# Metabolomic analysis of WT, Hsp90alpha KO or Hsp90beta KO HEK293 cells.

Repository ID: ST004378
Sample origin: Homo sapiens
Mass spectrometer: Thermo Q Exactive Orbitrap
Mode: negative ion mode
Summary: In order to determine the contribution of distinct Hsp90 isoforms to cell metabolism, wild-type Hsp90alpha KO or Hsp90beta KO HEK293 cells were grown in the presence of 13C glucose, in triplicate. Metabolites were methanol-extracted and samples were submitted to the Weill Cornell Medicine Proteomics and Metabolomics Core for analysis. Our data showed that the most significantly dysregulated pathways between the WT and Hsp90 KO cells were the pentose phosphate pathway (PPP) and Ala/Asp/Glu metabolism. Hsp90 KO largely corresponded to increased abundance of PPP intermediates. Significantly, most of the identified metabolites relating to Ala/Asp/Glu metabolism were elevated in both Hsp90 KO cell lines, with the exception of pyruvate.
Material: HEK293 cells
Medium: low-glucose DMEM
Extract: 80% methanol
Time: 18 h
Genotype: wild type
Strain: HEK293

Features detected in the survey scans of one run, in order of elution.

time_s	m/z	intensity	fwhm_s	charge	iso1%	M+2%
768	387.010	2.5e5	15	-	-	-
768	145.062	8.5e4	50	-	-	-
768	294.872	7.3e4	22	-	-	-
768	145.020	7.1e4	9	-	-	-
768	127.051	6.7e4	302	-	-	-
768	144.111	4.7e4	9	-	-	-
768	424.076	4.3e4	17	-	-	-
768	163.004	4.2e4	15	-	-	-
768	169.098	3.7e4	22	-	-	-
768	126.936	3.6e4	17	-	-	-
768	242.063	3.2e4	12	-	-	-
770	608.839	2.5e5	32	-	-	-
770	136.024	2.1e5	5	-	-	-
770	222.077	5.4e4	297	-	-	-
770	425.081	4.0e4	15	-	-	-
770	99.762	3.8e4	9	-	-	-
770	378.012	3.5e4	19	-	-	-
771	414.858	7.3e4	34	-	-	-
771	185.057	6.2e4	259	-	-	-
771	206.057	5.2e4	17	-	-	-
771	484.986	5.1e4	10	-	-	-
771	573.968	4.2e4	25	-	-	-
771	502.030	4.0e4	20	-	-	-
771	198.959	3.6e4	21	-	-	-
771	128.040	3.4e4	15	-	-	-
771	77.884	3.3e4	9	-	-	-
772	99.009	1.9e5	282	-	-	-
772	706.822	1.2e5	32	-	-	-
772	124.007	9.7e4	153	-	-	-
772	408.082	7.0e4	14	-	-	-
772	414.886	6.5e4	32	-	-	-
772	104.035	5.4e4	161	-	-	-
772	327.070	4.6e4	19	-	-	-
772	330.879	4.4e4	28	-	-	-
772	208.036	4.1e4	290	-	-	-
772	128.045	4.0e4	21	-	-	-
772	148.033	3.0e4	9	-	-	-
773	313.116	1.2e5	14	-	-	-
773	630.824	1.1e5	25	-	-	-
773	608.052	9.4e4	12	-	-	-
